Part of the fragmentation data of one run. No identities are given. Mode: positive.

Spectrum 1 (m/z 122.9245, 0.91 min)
82.0141 : 229
94.9298 : 173
100.0245 : 1000
118.0353 : 330
122.9249 : 124

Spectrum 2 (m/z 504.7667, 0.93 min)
122.9247 : 1000
252.8826 : 185
336.8439 : 363

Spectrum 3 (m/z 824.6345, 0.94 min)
122.9246 : 1000
206.8862 : 330
236.9052 : 184
290.8471 : 279
320.8663 : 385
336.8436 : 66
404.8281 : 76

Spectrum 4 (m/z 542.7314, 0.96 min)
122.9246 : 1000
206.8861 : 579
290.8470 : 178

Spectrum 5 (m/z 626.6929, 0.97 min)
122.9246 : 1000
206.8862 : 572
290.8471 : 414

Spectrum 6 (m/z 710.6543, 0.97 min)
122.9246 : 1000
206.8862 : 562
290.8471 : 505

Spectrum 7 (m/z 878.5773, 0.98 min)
122.9246 : 1000
206.8862 : 628
290.8471 : 571
374.8092 : 41
458.7705 : 74

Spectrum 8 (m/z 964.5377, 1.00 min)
122.9246 : 1000
124.9227 : 172
206.8861 : 575
208.8843 : 173
290.8471 : 432
292.8453 : 203
458.7700 : 73
460.7695 : 67

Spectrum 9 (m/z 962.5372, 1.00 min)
122.9246 : 1000
206.8862 : 611
290.8471 : 507
374.8091 : 52
458.7705 : 122

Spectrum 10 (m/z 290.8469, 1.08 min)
70.0655 : 76
86.0364 : 80
122.9246 : 142
137.0284 : 84
162.0363 : 79
200.0443 : 1000
201.0461 : 68
209.0497 : 136
237.0284 : 101
255.0388 : 75

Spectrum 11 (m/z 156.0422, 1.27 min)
74.0968 : 178
96.9688 : 15
112.0523 : 16
130.0631 : 148
156.0424 : 1000

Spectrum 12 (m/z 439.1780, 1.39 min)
231.0843 : 424
277.0894 : 1000

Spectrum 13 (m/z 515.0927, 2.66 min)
98.9754 : 439
116.9860 : 471
134.9967 : 342
205.0025 : 1000
219.0178 : 355
277.0227 : 419
295.0334 : 536
319.0338 : 379
337.0446 : 532
427.0762 : 324

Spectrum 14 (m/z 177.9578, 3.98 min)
91.0543 : 512
119.0493 : 1000
122.0599 : 46
145.0285 : 51
150.0550 : 188
154.9419 : 103
172.9525 : 897

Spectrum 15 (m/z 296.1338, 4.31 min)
97.0289 : 42
136.0620 : 1000
172.9524 : 154
188.9249 : 50
192.9203 : 44
267.8843 : 83
272.8855 : 163
285.8933 : 175

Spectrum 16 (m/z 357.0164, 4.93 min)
84.9599 : 210
143.0017 : 261
149.0124 : 308
161.0124 : 536
162.9916 : 276
201.0072 : 296
264.9689 : 279
282.9795 : 1000
300.9899 : 547
357.0170 : 896

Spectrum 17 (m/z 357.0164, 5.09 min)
84.9599 : 224
143.0018 : 245
149.0124 : 324
161.0124 : 491
162.9917 : 242
201.0073 : 301
264.9689 : 300
282.9795 : 1000
300.9900 : 566
357.0170 : 949

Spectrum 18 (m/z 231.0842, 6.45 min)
72.0813 : 187
74.0400 : 17
125.0231 : 16
143.0022 : 30
161.0123 : 119
227.1402 : 20
231.0842 : 1000

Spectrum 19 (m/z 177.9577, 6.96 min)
91.0543 : 506
119.0493 : 957
136.9311 : 45
145.0286 : 49
150.0551 : 185
154.9420 : 142
172.9528 : 1000

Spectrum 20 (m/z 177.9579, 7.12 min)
91.0544 : 533
119.0493 : 1000
150.0552 : 142
154.9420 : 90
172.9529 : 754

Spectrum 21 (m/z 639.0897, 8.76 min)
172.9526 : 137
200.9839 : 541
218.9947 : 319
257.0101 : 152
280.9500 : 167
308.9809 : 180
315.0498 : 154
331.0817 : 1000
365.0085 : 139
439.0451 : 999

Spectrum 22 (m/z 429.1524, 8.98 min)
232.0710 : 211
287.0550 : 180
299.0547 : 1000
311.0547 : 117
313.0337 : 127
327.0501 : 162
329.0656 : 82
337.0708 : 126
411.0717 : 759
429.1553 : 176

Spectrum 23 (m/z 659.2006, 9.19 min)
270.0522 : 60
315.0501 : 207
316.0579 : 46
329.0659 : 111
331.0816 : 1000
497.1388 : 155

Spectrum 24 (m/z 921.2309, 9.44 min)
97.0286 : 173
121.0286 : 104
315.0496 : 121
331.0815 : 1000
507.1139 : 130

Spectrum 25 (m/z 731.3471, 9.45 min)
179.0705 : 44
270.0519 : 56
315.0496 : 178
316.0575 : 42
329.0654 : 71
331.0813 : 842
332.0846 : 37
569.1660 : 125
569.2942 : 133
731.3472 : 1000

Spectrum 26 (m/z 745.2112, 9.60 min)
137.0599 : 13
175.0368 : 319
188.0448 : 38
205.0488 : 16
219.0634 : 62
243.0631 : 29
331.0814 : 55
385.1267 : 150
399.1421 : 159
745.2113 : 1000

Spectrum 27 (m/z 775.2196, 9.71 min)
205.0475 : 1000
218.0555 : 67
232.0709 : 50
315.0495 : 58
331.0814 : 340
415.1371 : 62
429.1528 : 73
527.1558 : 41
775.2225 : 523

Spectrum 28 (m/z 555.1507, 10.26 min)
270.0524 : 87
315.0497 : 320
316.0571 : 58
331.0813 : 1000
555.1522 : 111

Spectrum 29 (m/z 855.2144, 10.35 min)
153.0185 : 210
241.0498 : 108
270.0523 : 109
314.0780 : 260
315.0494 : 363
315.0862 : 276
329.0658 : 365
331.0814 : 1000
507.1291 : 143
508.1365 : 126

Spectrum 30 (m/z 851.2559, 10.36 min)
91.0544 : 79
119.0493 : 174
133.0286 : 64
147.0443 : 1000
151.0755 : 51
176.0836 : 44
207.0656 : 279
315.0496 : 76
331.0813 : 189
519.1296 : 58

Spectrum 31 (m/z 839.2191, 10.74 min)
153.0184 : 89
241.0496 : 72
270.0523 : 56
315.0496 : 185
329.0656 : 213
331.0814 : 1000

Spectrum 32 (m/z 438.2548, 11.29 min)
304.1237 : 10
364.2164 : 17
438.2551 : 1000

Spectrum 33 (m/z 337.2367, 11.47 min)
79.0545 : 217
81.0701 : 582
93.0700 : 258
95.0856 : 443
107.0856 : 190
109.1014 : 202
133.1014 : 183
273.1851 : 193
291.1957 : 306
337.2350 : 1000

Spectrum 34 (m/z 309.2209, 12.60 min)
81.0701 : 714
93.0700 : 726
95.0856 : 609
97.0649 : 832
105.0700 : 809
119.0856 : 683
121.1013 : 948
133.1013 : 685
263.2008 : 589
309.2197 : 1000

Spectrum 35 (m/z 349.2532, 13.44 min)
93.0700 : 734
105.0700 : 914
107.0856 : 642
109.1013 : 540
119.0857 : 1000
121.1013 : 950
131.0857 : 643
133.1013 : 573
145.1014 : 760
349.2501 : 562

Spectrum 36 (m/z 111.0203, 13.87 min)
87.0042 : 113
88.0044 : 1000
93.0700 : 56
97.0097 : 752
106.0149 : 44

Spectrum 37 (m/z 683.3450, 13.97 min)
434.2108 : 31
435.2183 : 63
462.2047 : 33
463.2109 : 41
535.2781 : 74
563.2667 : 184
577.2849 : 39
595.2952 : 33
623.3207 : 156
683.3456 : 1000

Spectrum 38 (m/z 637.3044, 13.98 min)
405.2113 : 35
432.1949 : 44
433.2130 : 34
445.2027 : 46
477.2353 : 54
491.2068 : 46
533.2549 : 142
577.2831 : 242
593.2777 : 52
637.2956 : 1000

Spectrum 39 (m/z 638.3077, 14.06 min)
477.2261 : 57
490.2363 : 58
500.2167 : 131
518.2275 : 91
530.2269 : 112
546.2218 : 416
574.2186 : 117
578.2867 : 292
606.2430 : 583
638.3058 : 1000

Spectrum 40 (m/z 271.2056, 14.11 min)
95.0857 : 889
105.0700 : 476
107.0857 : 648
119.0857 : 720
121.1013 : 946
123.1169 : 777
131.0857 : 1000
147.1171 : 478
149.0964 : 628
271.2024 : 899

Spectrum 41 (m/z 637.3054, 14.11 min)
471.2253 : 79
489.2381 : 80
499.2137 : 238
517.2241 : 204
529.2241 : 158
535.2344 : 93
545.2188 : 769
573.2148 : 196
577.2848 : 227
605.2405 : 1000

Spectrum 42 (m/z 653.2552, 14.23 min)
479.2071 : 258
489.2304 : 189
517.2236 : 459
535.2319 : 195
575.2668 : 667
579.2239 : 353
594.2482 : 135
617.2758 : 139
621.2346 : 312
635.2876 : 1000

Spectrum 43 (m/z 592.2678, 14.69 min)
431.1812 : 52
433.2405 : 98
445.1967 : 80
459.2181 : 572
460.2249 : 237
461.2331 : 102
504.2497 : 84
519.2387 : 76
533.2553 : 335
592.2687 : 1000

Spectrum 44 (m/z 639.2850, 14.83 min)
361.2357 : 202
465.2305 : 367
479.2500 : 73
480.2518 : 79
503.2456 : 236
521.2568 : 156
565.2453 : 697
580.2687 : 186
607.2578 : 171
639.2834 : 1000

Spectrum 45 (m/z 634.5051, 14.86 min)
275.2003 : 71
419.2241 : 103
445.2005 : 52
446.2096 : 51
447.2171 : 120
474.2044 : 74
475.2135 : 155
487.2143 : 61
547.2639 : 91
575.2663 : 1000

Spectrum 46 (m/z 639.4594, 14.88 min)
361.2352 : 338
465.2303 : 484
503.2464 : 330
521.2609 : 139
552.2427 : 127
565.2455 : 1000
566.2482 : 162
580.2694 : 245
607.2542 : 282
639.4569 : 806

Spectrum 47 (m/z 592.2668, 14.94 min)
433.2401 : 32
459.2149 : 183
460.2293 : 86
461.2340 : 86
473.2305 : 22
487.2534 : 18
488.2534 : 107
532.2457 : 83
533.2562 : 240
592.2661 : 1000

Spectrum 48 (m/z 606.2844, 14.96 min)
431.1792 : 53
433.2399 : 144
445.1971 : 76
459.2180 : 667
460.2258 : 169
461.2337 : 140
519.2363 : 139
547.2712 : 496
574.2577 : 60
606.2849 : 1000

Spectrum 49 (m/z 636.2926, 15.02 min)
421.2375 : 197
473.2352 : 200
503.2449 : 364
549.2851 : 245
559.2720 : 1000
576.2681 : 196
577.2802 : 184
587.2635 : 190
619.2922 : 791
636.2928 : 414

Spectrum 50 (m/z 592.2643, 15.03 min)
150.0707 : 36
165.0351 : 37
203.7569 : 37
206.1536 : 43
262.2534 : 205
263.2565 : 148
488.2516 : 152
532.2461 : 141
533.2531 : 157
592.2637 : 1000

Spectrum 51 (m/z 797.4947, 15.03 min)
148.9976 : 631
311.2574 : 133
361.2352 : 280
459.2484 : 1000

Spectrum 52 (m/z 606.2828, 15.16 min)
113.9626 : 55
115.9334 : 53
278.0568 : 63
455.1485 : 63
459.2203 : 394
461.2365 : 76
547.2731 : 471
559.3946 : 69
606.2831 : 1000

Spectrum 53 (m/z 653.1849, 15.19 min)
407.2232 : 178
421.2392 : 277
465.2294 : 467
503.2449 : 403
549.2867 : 452
566.2898 : 551
575.2682 : 157
593.2769 : 215
609.3098 : 170
635.2874 : 1000

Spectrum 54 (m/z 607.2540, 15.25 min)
431.1902 : 84
433.2403 : 201
445.1979 : 108
447.2159 : 81
459.2150 : 83
460.2258 : 260
461.2331 : 246
475.2123 : 85
503.2467 : 84
547.2741 : 1000

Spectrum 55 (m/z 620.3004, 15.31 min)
433.2417 : 117
459.2182 : 497
460.2258 : 128
461.2332 : 88
473.2347 : 82
519.2381 : 187
560.2781 : 32
561.2871 : 353
588.2761 : 79
620.3008 : 1000

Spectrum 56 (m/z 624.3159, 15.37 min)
435.2476 : 62
448.2114 : 47
461.2260 : 71
462.2339 : 109
463.2383 : 120
464.2446 : 57
562.2908 : 107
563.2936 : 349
564.2955 : 442
624.3169 : 1000

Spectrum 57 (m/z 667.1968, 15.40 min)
465.2283 : 341
494.1542 : 104
503.2446 : 571
505.1087 : 114
520.1321 : 844
549.2864 : 305
579.2619 : 100
593.2764 : 320
635.2890 : 278
667.1972 : 1000

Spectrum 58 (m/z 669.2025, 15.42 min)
466.2324 : 331
504.2493 : 644
505.2508 : 392
522.1316 : 1000
550.2903 : 427
594.2759 : 385
609.1867 : 313
636.2899 : 365
637.2892 : 307
669.1960 : 754

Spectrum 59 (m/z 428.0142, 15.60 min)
158.9968 : 255
161.0124 : 180
168.9810 : 70
177.0074 : 76
186.9917 : 926
205.0023 : 1000
230.9816 : 471
248.9921 : 769
386.9876 : 119
404.9985 : 85

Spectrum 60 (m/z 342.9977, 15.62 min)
158.9968 : 292
161.0124 : 217
168.9807 : 68
177.0072 : 69
181.0110 : 337
185.0424 : 138
186.9916 : 829
205.0023 : 1000
230.9815 : 265
248.9921 : 404

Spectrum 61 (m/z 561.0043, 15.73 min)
158.9969 : 152
161.0124 : 392
179.0229 : 135
186.9916 : 771
205.0023 : 1000
223.0126 : 88
230.9816 : 233
248.9920 : 352
299.0070 : 69
342.9971 : 108

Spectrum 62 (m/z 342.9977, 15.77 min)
158.9967 : 275
161.0124 : 235
177.0074 : 84
181.0110 : 393
185.0423 : 158
186.9916 : 843
205.0023 : 1000
223.0130 : 79
230.9816 : 283
248.9920 : 445

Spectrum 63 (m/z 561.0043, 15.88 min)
158.9967 : 133
161.0123 : 355
179.0228 : 99
186.9916 : 744
205.0023 : 1000
223.0130 : 89
230.9815 : 260
248.9920 : 367
342.9978 : 118
386.9883 : 82

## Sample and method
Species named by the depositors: Solanum lycopersicum
Mass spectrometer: Q Exactive
Study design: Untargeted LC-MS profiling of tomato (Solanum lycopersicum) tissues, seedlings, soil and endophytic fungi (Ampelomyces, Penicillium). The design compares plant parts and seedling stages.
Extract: methanol-water (1:1)
Material: soil
Method: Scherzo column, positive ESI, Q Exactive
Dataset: Tomato Endophyte Positive Mode
Tags: Tomato, Endophyte
